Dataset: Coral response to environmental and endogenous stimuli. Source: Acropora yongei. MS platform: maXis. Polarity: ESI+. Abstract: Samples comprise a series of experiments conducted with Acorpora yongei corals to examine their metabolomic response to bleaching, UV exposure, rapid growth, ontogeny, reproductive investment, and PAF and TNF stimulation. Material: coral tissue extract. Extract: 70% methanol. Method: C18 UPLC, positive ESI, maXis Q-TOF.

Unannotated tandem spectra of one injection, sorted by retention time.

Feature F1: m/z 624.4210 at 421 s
124.997 9 | 175.114 12 | 184.074 100 | 185.076 11 | 209.117 10 | 216.924 10 | 219.096 11 | 224.109 13 | 239.089 12 | 249.160 10 | 271.117 10 | 279.185 10 | 305.237 10 | 349.275 12 | 367.317 14 | 422.194 10 | 469.304 13 | 511.173 11 | 534.810 13 | 563.385 11 | 622.012 10 | 622.056 11

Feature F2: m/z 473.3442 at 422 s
147.113 13 | 155.080 10 | 169.050 10 | 189.022 9 | 203.111 11 | 207.079 10 | 218.931 10 | 274.922 9 | 292.685 14 | 300.876 9 | 319.083 9 | 331.114 13 | 374.870 11 | 375.803 11 | 380.890 9 | 387.321 9 | 393.234 13 | 417.261 10 | 429.072 9 | 435.211 9 | 471.285 11 | 473.345 100

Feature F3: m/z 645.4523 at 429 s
104.107 62 | 104.126 9 | 132.104 27 | 144.090 8 | 177.084 9 | 203.108 7 | 234.136 8 | 289.920 9 | 295.001 8 | 330.256 9 | 371.932 9 | 372.231 9 | 373.165 9 | 395.269 9 | 399.261 10 | 411.109 8 | 421.802 9 | 434.762 9 | 510.790 9 | 537.386 15 | 585.353 9 | 645.455 100

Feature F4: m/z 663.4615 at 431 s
121.101 15 | 153.128 14 | 184.070 16 | 208.947 13 | 217.106 13 | 226.956 13 | 261.121 19 | 321.183 16 | 351.189 14 | 356.163 13 | 365.268 15 | 369.204 15 | 385.193 17 | 386.244 21 | 393.214 13 | 396.349 16 | 412.853 15 | 422.251 17 | 493.235 15 | 501.098 19 | 531.143 17 | 663.460 100

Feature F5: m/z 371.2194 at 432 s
93.068 18 | 112.086 18 | 115.076 18 | 118.076 20 | 128.062 14 | 131.091 20 | 136.119 17 | 137.098 19 | 151.111 19 | 193.084 17 | 214.131 14 | 217.126 16 | 230.883 14 | 234.118 15 | 245.115 100 | 246.115 28 | 316.167 15 | 318.930 14 | 319.314 21 | 323.234 14 | 325.320 17 | 330.234 19

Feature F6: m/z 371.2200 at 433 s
105.067 13 | 115.055 12 | 123.014 12 | 131.088 12 | 133.099 12 | 142.078 15 | 143.083 14 | 145.105 13 | 156.090 14 | 157.092 13 | 161.095 14 | 168.101 13 | 207.116 12 | 214.131 22 | 221.053 13 | 235.160 16 | 245.116 100 | 246.120 24 | 259.086 15 | 315.163 23 | 324.321 16 | 351.286 14

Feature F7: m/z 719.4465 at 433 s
117.029 5 | 124.053 5 | 164.082 10 | 173.199 5 | 184.074 9 | 213.121 13 | 214.126 12 | 216.110 5 | 226.276 5 | 244.137 5 | 245.115 100 | 246.118 30 | 247.127 6 | 329.211 6 | 353.213 7 | 354.218 8 | 370.264 5 | 371.217 100 | 372.188 22 | 372.221 21 | 383.102 6 | 717.461 5

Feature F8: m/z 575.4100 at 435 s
137.056 7 | 205.161 8 | 249.150 7 | 297.217 7 | 319.147 9 | 321.159 7 | 327.229 8 | 361.263 6 | 390.315 9 | 402.299 10 | 405.242 7 | 405.302 7 | 410.153 8 | 433.216 8 | 433.817 7 | 480.244 8 | 494.098 6 | 531.818 6 | 559.198 7 | 559.344 7 | 573.382 8 | 575.412 100

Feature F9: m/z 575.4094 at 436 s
109.101 10 | 136.047 9 | 203.057 10 | 216.924 10 | 246.116 9 | 251.206 11 | 253.847 11 | 296.158 10 | 304.886 9 | 304.914 12 | 307.072 13 | 328.948 12 | 354.962 10 | 393.344 10 | 399.244 11 | 426.855 12 | 449.239 11 | 475.260 10 | 478.841 11 | 519.250 10 | 563.187 12 | 575.412 100

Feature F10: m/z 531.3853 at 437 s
97.063 7 | 103.037 9 | 121.110 8 | 132.964 7 | 163.151 8 | 194.897 6 | 227.176 6 | 256.052 10 | 257.091 7 | 261.105 6 | 315.916 8 | 331.226 6 | 353.203 7 | 373.019 7 | 389.961 9 | 391.259 6 | 393.289 8 | 417.245 8 | 467.289 6 | 471.320 6 | 529.325 6 | 531.385 100

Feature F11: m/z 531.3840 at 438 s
223.096 8 | 225.074 6 | 232.113 9 | 235.126 9 | 249.166 6 | 259.057 7 | 273.145 9 | 277.110 7 | 321.198 6 | 332.865 6 | 334.202 8 | 353.209 6 | 397.170 6 | 416.829 8 | 428.239 6 | 473.295 14 | 473.326 6 | 499.354 8 | 505.170 6 | 528.633 7 | 529.338 7 | 531.383 100

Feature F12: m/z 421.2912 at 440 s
109.101 10 | 125.093 10 | 131.089 13 | 149.025 24 | 160.008 12 | 169.101 13 | 184.074 11 | 196.169 14 | 204.114 12 | 205.118 11 | 219.131 12 | 224.919 10 | 229.066 11 | 275.116 10 | 295.148 10 | 332.185 18 | 349.166 10 | 367.200 11 | 403.281 100 | 404.285 20 | 405.286 18 | 419.318 21

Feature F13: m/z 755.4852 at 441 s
123.045 14 | 175.957 18 | 353.209 100 | 353.256 15 | 354.211 46 | 356.925 11 | 374.214 13 | 375.282 16 | 382.230 12 | 403.285 12 | 404.291 14 | 424.327 14 | 425.275 36 | 427.226 12 | 456.807 11 | 467.938 12 | 496.871 13 | 526.599 13 | 542.254 13 | 632.933 12 | 660.821 13 | 753.311 17

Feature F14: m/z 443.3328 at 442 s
106.077 7 | 119.081 6 | 147.123 7 | 155.075 5 | 168.993 6 | 182.095 6 | 242.976 7 | 245.090 9 | 270.894 5 | 273.890 6 | 289.152 7 | 301.135 7 | 311.289 9 | 337.171 8 | 367.871 6 | 368.173 5 | 374.342 5 | 392.441 8 | 411.214 8 | 441.214 5 | 441.344 5 | 443.334 100

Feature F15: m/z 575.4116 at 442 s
97.062 9 | 133.104 10 | 137.092 9 | 144.076 11 | 238.957 10 | 263.161 11 | 286.953 9 | 293.019 11 | 317.220 10 | 325.252 9 | 335.175 12 | 349.238 11 | 367.238 12 | 386.057 10 | 389.311 10 | 419.198 13 | 429.942 9 | 465.784 11 | 503.254 18 | 515.380 11 | 529.023 10 | 575.411 100

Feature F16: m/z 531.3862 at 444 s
151.074 20 | 153.099 21 | 156.944 14 | 175.026 17 | 187.094 17 | 195.063 18 | 225.065 15 | 228.031 19 | 240.910 14 | 260.060 18 | 265.143 15 | 274.921 20 | 278.875 18 | 309.202 15 | 320.891 19 | 325.097 14 | 331.269 21 | 334.835 22 | 335.178 19 | 486.223 14 | 529.352 25 | 531.388 100

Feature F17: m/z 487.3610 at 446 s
135.122 14 | 146.000 12 | 173.081 15 | 201.088 12 | 216.918 10 | 221.950 14 | 234.054 14 | 303.050 14 | 332.067 12 | 335.215 10 | 357.234 12 | 359.223 15 | 365.158 16 | 369.200 14 | 377.807 15 | 401.166 15 | 450.285 11 | 465.230 15 | 470.317 12 | 485.321 10 | 485.352 12 | 487.365 100

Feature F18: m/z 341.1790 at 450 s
101.061 16 | 105.000 24 | 111.986 30 | 119.018 18 | 133.037 20 | 135.081 17 | 137.136 16 | 146.116 18 | 165.024 27 | 166.069 17 | 168.034 17 | 190.057 17 | 193.056 18 | 201.039 26 | 202.056 28 | 205.057 26 | 206.057 18 | 223.064 30 | 231.095 17 | 233.086 18 | 339.163 17 | 341.180 100

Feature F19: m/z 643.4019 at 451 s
159.121 5 | 300.917 4 | 325.204 6 | 326.197 4 | 338.206 5 | 341.180 100 | 341.226 7 | 342.181 25 | 343.191 6 | 344.202 5 | 359.189 10 | 364.242 5 | 379.140 5 | 416.489 4 | 418.249 6 | 419.316 5 | 441.189 6 | 470.309 5 | 572.277 4 | 585.262 6 | 618.092 6 | 630.069 6

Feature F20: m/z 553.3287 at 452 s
107.086 55 | 119.083 67 | 121.067 60 | 123.043 40 | 145.103 57 | 169.107 46 | 171.116 43 | 193.100 40 | 195.118 40 | 196.128 83 | 197.133 42 | 209.129 51 | 211.149 100 | 215.107 42 | 221.133 42 | 237.163 44 | 249.164 42 | 261.125 39 | 263.137 41 | 281.117 42 | 290.206 44 | 301.205 48

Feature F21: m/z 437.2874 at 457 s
121.064 11 | 123.077 14 | 124.073 12 | 147.043 14 | 152.111 11 | 181.089 16 | 204.119 11 | 221.124 13 | 262.119 13 | 281.914 12 | 293.199 14 | 295.155 13 | 315.177 13 | 331.193 14 | 349.201 51 | 372.258 11 | 394.426 12 | 399.140 12 | 403.281 100 | 404.282 30 | 435.181 16 | 435.251 11

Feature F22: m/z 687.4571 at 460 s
105.065 5 | 123.080 7 | 184.070 10 | 251.092 6 | 251.124 5 | 272.022 6 | 293.069 5 | 309.196 7 | 313.170 6 | 333.261 6 | 335.266 5 | 354.270 5 | 355.225 100 | 356.226 30 | 357.233 10 | 367.927 5 | 379.226 9 | 380.357 5 | 435.883 5 | 490.706 5 | 518.492 4 | 630.393 6

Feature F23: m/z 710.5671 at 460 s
107.965 10 | 135.002 11 | 219.134 11 | 247.131 11 | 249.138 9 | 292.133 9 | 294.943 11 | 310.180 12 | 349.274 11 | 353.168 11 | 353.217 9 | 355.224 100 | 356.226 10 | 358.265 11 | 378.331 57 | 379.239 13 | 381.245 14 | 505.702 15 | 555.116 12 | 651.091 10 | 653.333 9 | 708.493 10

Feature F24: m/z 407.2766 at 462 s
116.034 12 | 123.115 14 | 132.102 15 | 149.025 16 | 153.131 11 | 157.002 18 | 227.130 14 | 232.224 14 | 277.206 15 | 281.172 20 | 281.206 11 | 285.185 11 | 295.151 33 | 296.160 26 | 319.182 20 | 347.309 18 | 348.193 15 | 357.279 13 | 359.241 11 | 363.258 12 | 391.208 12 | 407.276 100

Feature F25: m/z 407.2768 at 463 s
104.108 7 | 132.102 6 | 132.989 7 | 134.845 6 | 149.023 14 | 157.097 6 | 161.991 6 | 167.143 6 | 183.063 6 | 185.123 9 | 204.111 7 | 205.044 6 | 209.111 6 | 227.103 6 | 227.172 8 | 252.201 8 | 281.173 24 | 289.913 6 | 295.150 34 | 296.156 7 | 358.258 8 | 407.277 100

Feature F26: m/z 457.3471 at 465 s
95.089 10 | 111.076 7 | 128.102 9 | 151.150 7 | 205.016 8 | 208.225 10 | 215.099 8 | 220.932 7 | 227.046 8 | 248.118 6 | 280.850 9 | 293.193 8 | 296.192 14 | 301.055 8 | 313.209 9 | 314.213 7 | 331.211 15 | 369.231 7 | 375.216 6 | 411.318 9 | 437.201 7 | 457.345 100

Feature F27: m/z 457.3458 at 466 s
124.122 10 | 191.178 10 | 213.968 7 | 240.084 10 | 275.984 6 | 288.975 6 | 292.902 7 | 293.107 9 | 295.196 10 | 316.893 7 | 318.304 11 | 331.215 11 | 332.868 8 | 340.225 9 | 344.116 7 | 356.264 5 | 364.884 7 | 402.159 6 | 417.329 6 | 429.009 6 | 435.214 6 | 457.349 100

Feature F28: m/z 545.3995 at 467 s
177.081 15 | 205.087 15 | 220.048 16 | 235.139 22 | 239.141 20 | 265.105 13 | 275.182 15 | 281.177 17 | 294.994 15 | 314.926 15 | 333.225 13 | 374.196 16 | 409.194 14 | 433.005 21 | 435.198 14 | 436.474 13 | 437.222 22 | 453.212 17 | 467.198 13 | 543.280 14 | 543.400 13 | 545.397 100

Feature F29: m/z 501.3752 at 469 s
158.964 8 | 171.032 7 | 234.977 11 | 236.964 7 | 253.134 7 | 257.062 9 | 275.093 7 | 316.872 8 | 328.995 8 | 357.238 7 | 367.199 13 | 377.834 8 | 399.191 9 | 403.229 10 | 439.364 8 | 453.216 12 | 457.284 8 | 471.250 9 | 471.325 11 | 481.296 10 | 499.220 10 | 501.373 100

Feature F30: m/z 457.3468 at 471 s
109.101 11 | 123.040 14 | 147.089 11 | 149.133 9 | 195.136 10 | 259.920 16 | 261.224 13 | 311.152 10 | 333.203 13 | 333.268 11 | 343.175 14 | 367.226 9 | 371.199 12 | 371.253 13 | 385.197 9 | 402.303 12 | 403.326 8 | 414.274 9 | 437.177 9 | 437.480 9 | 455.337 11 | 457.348 100

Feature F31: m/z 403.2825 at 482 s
107.086 16 | 123.084 17 | 133.103 16 | 135.118 20 | 159.119 16 | 189.122 30 | 192.110 17 | 194.161 16 | 215.145 16 | 217.135 18 | 222.977 19 | 231.097 16 | 238.870 16 | 252.915 22 | 273.145 79 | 295.141 16 | 342.162 21 | 363.290 23 | 364.293 22 | 385.269 100 | 386.273 62 | 386.309 16

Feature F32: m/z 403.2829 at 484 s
109.107 13 | 124.084 9 | 134.093 11 | 137.059 11 | 137.129 10 | 180.071 9 | 185.083 11 | 204.179 11 | 209.157 9 | 221.921 13 | 261.121 13 | 295.217 9 | 307.230 19 | 308.228 9 | 319.204 10 | 343.187 9 | 363.292 40 | 385.270 100 | 385.337 10 | 386.276 54 | 401.254 10 | 403.282 25

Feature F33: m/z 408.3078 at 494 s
108.043 17 | 136.074 20 | 141.088 16 | 147.115 17 | 150.089 19 | 164.106 17 | 167.101 15 | 169.091 24 | 177.118 19 | 178.120 27 | 192.133 23 | 206.111 16 | 224.910 15 | 233.038 14 | 248.165 14 | 250.175 100 | 251.186 25 | 252.181 16 | 266.173 20 | 363.171 17 | 368.294 19 | 406.276 15

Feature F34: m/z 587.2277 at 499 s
135.053 4 | 174.144 3 | 175.958 3 | 345.177 4 | 406.843 4 | 411.257 3 | 483.227 3 | 511.215 4 | 511.268 3 | 512.205 5 | 513.220 3 | 526.225 4 | 527.211 9 | 528.204 6 | 529.275 4 | 543.238 19 | 543.302 3 | 544.023 4 | 544.227 3 | 545.242 3 | 571.216 3 | 587.229 100

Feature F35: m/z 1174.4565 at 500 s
294.178 10 | 373.234 7 | 475.151 5 | 537.299 7 | 561.446 8 | 587.228 100 | 587.517 6 | 588.178 7 | 588.233 75 | 589.243 11 | 590.280 6 | 591.450 5 | 615.819 7 | 695.896 7 | 806.493 8 | 836.346 6 | 926.824 7 | 972.096 6 | 975.219 7 | 985.601 9 | 1032.333 8 | 1063.630 7

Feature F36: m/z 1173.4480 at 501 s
226.949 16 | 243.945 14 | 270.996 10 | 277.177 13 | 377.240 14 | 508.540 16 | 533.261 11 | 586.789 12 | 587.229 100 | 588.053 17 | 588.154 12 | 588.227 58 | 589.202 10 | 589.242 30 | 590.241 15 | 701.783 13 | 956.553 11 | 992.667 14 | 996.754 10 | 1041.330 10 | 1080.487 14 | 1104.695 10

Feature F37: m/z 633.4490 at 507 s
109.103 28 | 119.084 26 | 133.103 28 | 145.103 46 | 147.116 34 | 159.119 31 | 163.147 66 | 171.114 63 | 173.133 37 | 187.142 30 | 215.142 35 | 215.177 42 | 237.149 31 | 239.181 26 | 241.195 30 | 255.170 29 | 267.209 45 | 285.224 39 | 331.225 65 | 359.256 100 | 361.275 37 | 633.451 62

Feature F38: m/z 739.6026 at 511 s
135.000 13 | 137.094 13 | 184.077 14 | 218.925 14 | 226.955 13 | 240.118 10 | 243.951 18 | 295.114 16 | 318.934 11 | 327.070 14 | 350.887 10 | 381.297 100 | 382.305 61 | 383.308 12 | 398.905 11 | 430.912 11 | 465.239 13 | 466.863 15 | 489.350 11 | 513.826 11 | 522.838 13 | 557.242 15

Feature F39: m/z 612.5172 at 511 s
119.088 14 | 132.989 13 | 144.104 18 | 158.965 12 | 173.134 14 | 177.166 13 | 195.169 14 | 200.950 12 | 239.064 12 | 251.178 17 | 267.166 16 | 297.206 46 | 298.206 26 | 298.371 18 | 381.297 13 | 397.341 13 | 415.247 18 | 469.360 12 | 496.446 15 | 540.287 12 | 580.366 13 | 612.521 100

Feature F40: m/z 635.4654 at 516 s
106.073 19 | 123.076 21 | 131.082 19 | 133.100 32 | 135.113 36 | 146.108 21 | 157.104 21 | 171.121 22 | 173.141 24 | 175.145 30 | 201.164 30 | 211.154 22 | 226.952 23 | 237.121 19 | 274.179 19 | 285.221 31 | 333.244 100 | 334.243 41 | 364.272 21 | 433.320 19 | 570.427 19 | 617.457 24

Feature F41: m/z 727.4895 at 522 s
163.148 14 | 216.928 14 | 226.953 25 | 294.944 13 | 308.029 16 | 333.931 12 | 361.271 11 | 365.246 27 | 366.255 21 | 385.159 13 | 385.235 100 | 386.239 38 | 387.228 13 | 387.258 14 | 388.698 11 | 513.196 11 | 526.769 13 | 530.778 12 | 553.248 12 | 567.186 16 | 595.296 13 | 690.599 12

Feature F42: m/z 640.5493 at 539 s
95.082 9 | 144.101 10 | 158.971 9 | 195.184 8 | 216.921 8 | 226.954 7 | 232.185 8 | 244.222 9 | 249.264 10 | 267.268 13 | 268.264 8 | 295.191 18 | 297.207 21 | 303.100 9 | 323.199 8 | 440.158 8 | 500.494 7 | 607.393 8 | 612.180 9 | 636.259 8 | 638.537 13 | 640.552 100

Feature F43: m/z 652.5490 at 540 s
90.976 16 | 127.111 21 | 166.167 15 | 175.997 15 | 177.082 15 | 206.072 19 | 226.950 18 | 243.946 17 | 254.104 15 | 285.088 17 | 297.012 15 | 311.268 21 | 316.901 15 | 335.150 15 | 347.292 15 | 368.280 16 | 379.919 17 | 396.305 19 | 430.921 16 | 577.527 15 | 650.555 20 | 652.549 100

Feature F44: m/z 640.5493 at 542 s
109.098 5 | 143.109 5 | 177.164 5 | 195.177 14 | 262.251 5 | 267.270 10 | 286.187 5 | 295.189 5 | 297.205 23 | 301.006 5 | 341.187 5 | 353.212 5 | 359.211 5 | 408.779 6 | 417.293 6 | 500.350 5 | 518.495 5 | 560.365 5 | 563.474 5 | 638.199 5 | 638.534 6 | 640.549 100

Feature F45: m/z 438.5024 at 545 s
107.965 6 | 115.074 6 | 126.059 6 | 145.021 5 | 186.220 6 | 207.133 5 | 211.093 5 | 254.133 6 | 259.058 6 | 281.137 5 | 289.243 6 | 293.135 5 | 358.160 5 | 364.277 5 | 372.155 6 | 380.164 6 | 381.239 5 | 405.279 7 | 406.735 6 | 417.278 5 | 432.157 5 | 438.504 100

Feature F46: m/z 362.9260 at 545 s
122.056 58 | 123.082 62 | 129.005 20 | 158.964 100 | 159.961 36 | 167.030 60 | 175.148 49 | 176.973 57 | 211.209 38 | 226.955 74 | 228.955 58 | 249.116 26 | 259.173 52 | 261.176 42 | 275.163 51 | 291.226 51 | 305.210 44 | 307.107 60 | 307.139 31 | 331.270 52 | 360.964 35 | 361.246 93

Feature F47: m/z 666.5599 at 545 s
125.095 51 | 144.100 58 | 158.966 54 | 178.158 47 | 191.123 39 | 195.172 48 | 200.956 40 | 235.133 43 | 241.146 41 | 249.167 39 | 262.158 39 | 265.971 61 | 297.206 100 | 298.203 40 | 336.926 38 | 380.816 37 | 529.357 38 | 541.482 68 | 547.240 44 | 553.355 37 | 606.510 43 | 608.310 38

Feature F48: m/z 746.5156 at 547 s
200.948 10 | 226.948 11 | 292.134 11 | 295.950 8 | 336.923 9 | 337.936 9 | 349.209 8 | 362.926 10 | 403.215 12 | 413.267 8 | 442.797 10 | 447.899 10 | 463.906 11 | 472.908 10 | 514.803 8 | 530.866 12 | 586.260 10 | 612.387 11 | 613.432 8 | 675.288 11 | 729.480 9 | 746.518 100

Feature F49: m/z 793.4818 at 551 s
97.030 35 | 135.009 26 | 162.140 29 | 184.073 100 | 193.084 37 | 199.151 30 | 200.949 30 | 210.117 31 | 226.945 39 | 270.965 25 | 285.219 27 | 295.182 28 | 331.207 31 | 351.055 34 | 362.936 29 | 398.290 25 | 401.234 33 | 456.833 29 | 466.824 34 | 606.838 25 | 731.478 26 | 789.598 25

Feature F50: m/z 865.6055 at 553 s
184.088 6 | 197.112 6 | 200.958 5 | 226.951 23 | 366.821 5 | 388.864 5 | 393.295 71 | 394.177 6 | 394.300 34 | 395.308 9 | 400.895 5 | 413.257 5 | 414.273 5 | 443.318 5 | 473.278 8 | 495.226 5 | 495.298 100 | 496.296 43 | 496.402 6 | 497.295 13 | 682.800 5 | 767.414 7

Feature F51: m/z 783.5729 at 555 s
184.072 16 | 216.944 4 | 226.955 6 | 294.946 4 | 310.930 3 | 311.931 4 | 362.933 4 | 378.913 4 | 393.087 4 | 393.296 100 | 394.300 23 | 395.299 10 | 396.837 3 | 401.257 4 | 411.180 4 | 413.265 57 | 414.270 17 | 415.274 5 | 417.378 4 | 445.328 4 | 462.807 4 | 764.540 5

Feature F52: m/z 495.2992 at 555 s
124.049 14 | 158.962 28 | 182.052 9 | 226.949 19 | 249.204 10 | 250.188 8 | 252.877 11 | 288.928 9 | 303.161 8 | 309.367 7 | 313.025 9 | 315.131 8 | 318.794 12 | 322.833 11 | 346.164 7 | 347.265 14 | 399.310 8 | 400.835 13 | 403.325 12 | 453.690 9 | 493.350 10 | 495.299 100

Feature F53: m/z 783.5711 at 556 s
135.002 11 | 139.016 11 | 184.073 38 | 186.072 10 | 226.949 18 | 282.952 13 | 315.008 11 | 367.028 10 | 377.854 10 | 378.915 11 | 393.297 100 | 394.300 21 | 395.312 16 | 410.185 9 | 410.254 10 | 413.267 63 | 414.268 16 | 416.266 9 | 445.320 11 | 446.903 10 | 490.874 9 | 764.583 10

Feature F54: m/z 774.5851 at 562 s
107.971 11 | 158.963 13 | 174.949 11 | 175.056 15 | 179.105 10 | 226.951 24 | 227.953 10 | 287.128 11 | 294.854 11 | 362.927 14 | 393.297 10 | 402.259 11 | 430.918 16 | 431.296 11 | 437.866 11 | 481.842 12 | 576.770 11 | 656.506 10 | 690.644 12 | 718.572 12 | 771.682 10 | 774.582 100

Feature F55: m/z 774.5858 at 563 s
104.111 14 | 135.000 11 | 177.113 16 | 226.953 24 | 227.950 11 | 243.942 11 | 294.940 11 | 310.927 14 | 324.889 10 | 338.920 11 | 359.868 11 | 362.923 11 | 369.085 10 | 385.224 10 | 413.266 27 | 424.258 13 | 453.929 10 | 498.879 9 | 505.372 11 | 535.289 16 | 717.357 10 | 774.588 100

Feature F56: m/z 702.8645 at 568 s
123.044 13 | 181.086 18 | 216.924 13 | 226.951 100 | 243.935 22 | 274.878 13 | 294.928 19 | 295.955 24 | 303.910 14 | 309.272 21 | 310.927 14 | 362.924 26 | 364.051 14 | 365.130 18 | 377.300 13 | 393.312 13 | 411.023 17 | 415.201 14 | 457.850 13 | 474.907 18 | 488.895 16 | 667.380 16

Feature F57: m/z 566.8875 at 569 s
135.977 14 | 158.963 44 | 182.899 11 | 186.072 12 | 200.955 12 | 226.952 100 | 227.244 13 | 227.954 13 | 252.880 21 | 294.935 23 | 361.224 13 | 388.818 14 | 393.308 13 | 429.285 12 | 441.297 13 | 453.530 13 | 495.488 12 | 501.219 12 | 505.281 11 | 505.348 11 | 564.524 11 | 564.609 23

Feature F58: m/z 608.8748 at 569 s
158.965 36 | 167.068 21 | 197.970 17 | 200.860 20 | 200.954 100 | 202.952 20 | 219.025 28 | 219.104 18 | 250.147 18 | 268.159 19 | 272.163 14 | 276.272 14 | 291.154 15 | 322.833 16 | 336.931 22 | 368.875 14 | 389.167 17 | 390.861 16 | 407.312 20 | 419.275 13 | 440.236 16 | 572.481 20

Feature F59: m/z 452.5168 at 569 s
166.061 7 | 178.958 11 | 184.074 13 | 214.241 11 | 221.073 12 | 226.959 8 | 228.271 16 | 232.057 10 | 248.930 11 | 250.906 12 | 274.806 14 | 279.161 10 | 337.086 9 | 383.164 11 | 385.181 10 | 391.141 13 | 391.227 8 | 393.194 8 | 393.229 11 | 395.351 13 | 413.262 11 | 452.518 100

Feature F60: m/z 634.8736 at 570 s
120.963 14 | 158.962 28 | 162.947 13 | 226.952 100 | 227.952 13 | 235.096 12 | 244.149 12 | 265.007 11 | 281.113 15 | 282.901 14 | 287.957 11 | 294.867 11 | 294.950 24 | 345.931 16 | 363.171 14 | 391.207 13 | 403.313 14 | 422.300 11 | 435.417 11 | 491.173 11 | 565.436 13 | 633.150 12

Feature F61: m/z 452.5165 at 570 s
109.103 14 | 140.142 11 | 181.049 16 | 184.882 13 | 211.089 10 | 223.096 12 | 227.166 10 | 228.265 12 | 235.135 11 | 237.108 13 | 257.308 13 | 279.151 11 | 301.139 12 | 315.219 13 | 354.227 12 | 367.824 14 | 387.167 14 | 403.249 10 | 413.261 12 | 450.550 10 | 450.736 12 | 452.516 100

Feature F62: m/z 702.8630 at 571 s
158.960 38 | 159.970 17 | 200.952 16 | 215.125 13 | 226.951 100 | 227.959 14 | 280.902 19 | 294.939 24 | 359.034 18 | 359.228 17 | 362.856 26 | 364.940 14 | 369.146 17 | 393.315 13 | 403.281 13 | 417.219 14 | 438.517 13 | 445.269 15 | 660.023 13 | 660.831 14 | 700.379 16 | 700.510 20

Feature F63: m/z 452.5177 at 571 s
149.024 11 | 151.931 10 | 185.134 9 | 187.029 10 | 193.114 11 | 197.120 9 | 214.253 14 | 229.267 9 | 240.065 9 | 242.284 9 | 252.877 12 | 260.089 10 | 270.867 13 | 281.119 11 | 294.208 10 | 303.119 11 | 303.161 13 | 395.224 11 | 397.257 13 | 407.227 12 | 411.204 13 | 452.516 100
